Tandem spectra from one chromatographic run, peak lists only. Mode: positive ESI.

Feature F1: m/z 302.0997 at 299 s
[302.099:100]
[272.053:23]
[244.062:22]
[245.061:9]
[287.076:9]
[283.099:6]
[270.061:6]
[207.034:6]
[232.110:6]
[252.065:6]
[167.086:5]
[249.954:5]
[121.098:5]
[242.049:5]

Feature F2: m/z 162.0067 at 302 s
[119.084:100]
[131.078:53]
[151.965:53]
[105.069:51]
[120.086:51]
[91.057:50]
[107.085:49]
[142.984:49]
[159.118:44]
[91.038:36]
[146.034:36]
[98.973:34]
[134.984:31]
[127.973:30]

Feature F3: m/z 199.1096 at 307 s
[199.111:100]
[174.974:36]
[192.983:13]
[171.076:12]
[129.068:10]
[184.086:7]
[169.063:6]
[157.097:5]
[128.065:5]
[195.050:5]
[168.056:5]
[158.001:4]
[181.987:4]
[194.991:4]

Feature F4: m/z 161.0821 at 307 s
[105.067:100]
[119.086:75]
[118.974:28]
[158.075:27]
[120.089:22]
[81.069:21]
[118.941:20]
[137.986:19]

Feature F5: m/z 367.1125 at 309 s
[367.115:100]
[311.062:22]
[365.111:11]
[167.111:11]
[258.027:10]
[165.166:10]
[188.069:10]
[206.110:9]
[313.202:9]
[326.026:9]
[291.025:8]
[305.858:8]
[341.122:8]
[318.219:8]

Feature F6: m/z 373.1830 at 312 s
[373.181:100]
[187.095:62]
[111.041:26]
[227.123:14]
[354.881:14]
[349.068:9]
[129.047:8]
[137.011:8]
[198.961:8]
[343.989:8]
[245.134:7]
[358.114:7]
[370.874:7]
[275.165:6]

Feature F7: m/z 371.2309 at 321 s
[105.032:100]
[308.161:85]
[326.169:65]
[187.111:35]
[205.122:34]
[121.063:23]
[312.088:17]
[275.072:14]
[309.170:14]
[327.168:12]
[336.924:10]
[328.127:9]
[292.154:8]
[362.225:8]

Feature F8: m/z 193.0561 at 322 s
[170.039:100]
[193.057:54]
[161.033:23]
[179.043:21]
[135.046:18]
[125.952:16]
[190.047:13]
[135.112:13]
[147.063:13]
[178.052:13]
[178.914:11]
[153.002:10]
[184.962:10]
[178.029:10]

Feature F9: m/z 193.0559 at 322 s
[170.040:100]
[179.046:41]
[185.059:13]
[183.076:9]
[191.055:9]
[161.035:9]
[138.033:9]
[141.842:9]
[155.085:8]
[97.988:8]
[187.058:8]
[167.085:7]
[143.084:7]
[141.069:7]

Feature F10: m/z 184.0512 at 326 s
[170.040:100]
[161.034:85]
[182.051:38]
[152.032:27]
[179.048:26]
[173.044:20]
[128.057:17]
[143.997:12]
[157.063:9]
[184.048:9]
[169.065:9]
[160.942:9]
[146.027:9]
[162.109:8]

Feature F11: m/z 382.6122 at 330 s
[371.104:100]
[266.070:44]
[380.109:26]
[257.066:25]
[362.094:17]
[275.074:17]
[303.052:12]
[229.083:11]
[285.041:10]
[372.105:9]
[211.072:4]
[187.040:4]
[381.110:4]
[175.038:3]

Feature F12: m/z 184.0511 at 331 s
[170.041:100]
[161.036:66]
[179.047:24]
[184.050:14]
[159.965:10]
[147.039:9]
[152.028:9]
[173.045:9]
[182.056:9]
[161.099:8]
[143.024:8]
[179.022:8]
[156.973:7]
[175.206:6]

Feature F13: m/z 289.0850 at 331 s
[275.075:100]
[266.069:91]
[257.064:20]
[251.064:12]
[229.082:10]
[287.080:10]
[175.037:9]
[170.039:7]
[187.036:7]
[161.035:7]
[276.078:7]
[249.062:7]
[285.045:7]
[214.057:6]

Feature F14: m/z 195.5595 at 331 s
[170.040:100]
[161.035:70]
[193.056:49]
[179.044:37]
[182.050:29]
[152.029:12]
[143.026:10]
[173.045:10]
[161.003:8]
[157.066:7]
[184.054:7]
[155.084:7]
[191.054:7]
[79.090:6]

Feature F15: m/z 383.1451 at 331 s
[383.147:100]
[371.104:33]
[380.107:14]
[266.072:14]
[372.112:8]
[303.056:8]
[257.063:7]
[381.106:7]
[229.075:6]
[275.078:6]
[285.037:5]
[208.088:4]
[362.095:4]
[156.832:3]

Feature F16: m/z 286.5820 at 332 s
[266.069:100]
[275.075:65]
[229.082:36]
[257.065:22]
[211.070:13]
[252.967:10]
[144.085:10]
[273.278:9]
[179.040:9]
[152.029:8]
[161.036:8]
[187.069:8]
[276.074:8]
[278.072:8]

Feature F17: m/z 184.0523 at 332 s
[161.035:100]
[170.039:96]
[152.028:48]
[182.047:34]
[141.955:27]
[159.967:26]
[155.076:16]
[164.038:16]
[143.023:14]
[97.968:14]
[84.957:12]
[95.049:12]
[173.057:11]
[180.048:11]

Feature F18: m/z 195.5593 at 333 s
[193.057:100]
[161.035:100]
[170.041:87]
[179.044:40]
[152.030:27]
[184.050:19]
[128.061:18]
[164.044:14]
[129.063:11]
[182.050:10]
[171.046:8]
[173.028:8]
[192.984:8]
[174.975:7]

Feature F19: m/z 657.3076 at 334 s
[657.309:100]
[413.178:17]
[227.088:12]
[453.211:8]
[496.136:7]
[267.117:4]
[245.136:4]
[187.089:4]
[454.229:3]
[229.084:2]
[414.178:2]
[395.003:2]
[319.198:2]
[500.342:2]

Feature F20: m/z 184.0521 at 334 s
[170.040:100]
[161.039:58]
[159.967:44]
[179.044:26]
[133.978:19]
[101.990:16]
[160.153:15]
[141.951:15]
[150.178:14]
[177.971:12]
[182.047:12]
[152.033:11]
[97.968:10]
[173.045:10]

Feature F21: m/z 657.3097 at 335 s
[657.307:100]
[413.174:17]
[453.203:10]
[414.185:5]
[245.138:4]
[227.091:3]
[187.097:3]
[267.121:3]
[454.214:2]
[496.145:2]
[620.327:2]
[569.259:1]
[342.825:1]
[540.131:1]

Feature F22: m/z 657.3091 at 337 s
[657.308:100]
[413.175:12]
[453.210:6]
[227.088:5]
[414.196:2]
[455.228:2]
[229.083:2]
[383.163:1]
[538.294:1]
[169.048:1]
[494.713:1]
[268.132:1]
[599.268:1]
[245.077:1]

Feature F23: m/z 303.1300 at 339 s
[249.114:100]
[240.108:52]
[219.087:30]
[206.078:28]
[259.090:28]
[215.082:27]
[231.107:23]
[233.130:22]
[281.137:21]
[173.033:19]
[195.119:18]
[165.060:17]
[230.090:16]
[238.843:16]

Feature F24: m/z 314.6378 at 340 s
[240.107:100]
[215.079:36]
[249.112:32]
[271.108:21]
[149.051:19]
[252.121:15]
[191.087:15]
[240.040:15]
[231.107:14]
[262.102:13]
[219.086:12]
[227.098:12]
[227.121:12]
[278.911:12]

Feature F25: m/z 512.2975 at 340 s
[512.301:100]
[281.075:41]
[415.872:13]
[453.197:12]
[407.465:12]
[416.951:12]
[251.066:11]
[434.845:11]
[480.866:11]
[370.880:11]
[318.038:11]
[159.002:10]
[285.123:10]
[322.091:10]

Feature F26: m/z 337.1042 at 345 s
[337.104:100]
[294.921:24]
[225.093:16]
[305.058:14]
[257.200:12]
[312.921:12]
[335.195:10]
[281.042:10]
[320.299:9]
[335.086:9]
[295.926:8]
[98.983:8]
[290.889:8]
[257.074:7]

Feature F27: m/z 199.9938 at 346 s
[199.996:100]
[176.978:94]
[194.050:66]
[198.050:37]
[176.036:33]
[177.046:33]
[176.015:23]
[157.013:22]
[197.236:22]
[158.968:21]
[185.236:19]
[170.025:18]
[186.048:18]
[120.980:16]

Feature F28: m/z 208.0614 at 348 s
[208.062:100]
[185.046:46]
[184.968:34]
[199.057:29]
[125.984:26]
[181.063:22]
[158.032:21]
[84.960:20]
[125.970:19]
[161.018:19]
[144.002:17]
[155.086:16]
[180.997:15]
[199.081:15]

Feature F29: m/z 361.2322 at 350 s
[361.233:100]
[203.069:92]
[245.082:31]
[259.168:17]
[187.037:10]
[175.035:9]
[329.880:9]
[338.918:9]
[314.381:8]
[335.067:7]
[347.145:7]
[359.092:6]
[246.083:6]
[268.305:6]

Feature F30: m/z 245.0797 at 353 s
[245.078:100]
[203.070:63]
[175.038:46]
[229.085:24]
[116.007:13]
[124.088:13]
[162.070:12]
[210.269:11]
[161.020:11]
[217.107:11]
[223.048:10]
[243.108:10]
[207.031:10]
[240.932:9]

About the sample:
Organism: Citrus sinensis
Acquired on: maXis 4G
Preparation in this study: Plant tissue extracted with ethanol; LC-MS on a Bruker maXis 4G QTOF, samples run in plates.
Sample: hlb disease rating: 2; strain: Parson Brown; material: Leaf; health: Unclassified; genotype: rootstock: Sour Orange
Dataset: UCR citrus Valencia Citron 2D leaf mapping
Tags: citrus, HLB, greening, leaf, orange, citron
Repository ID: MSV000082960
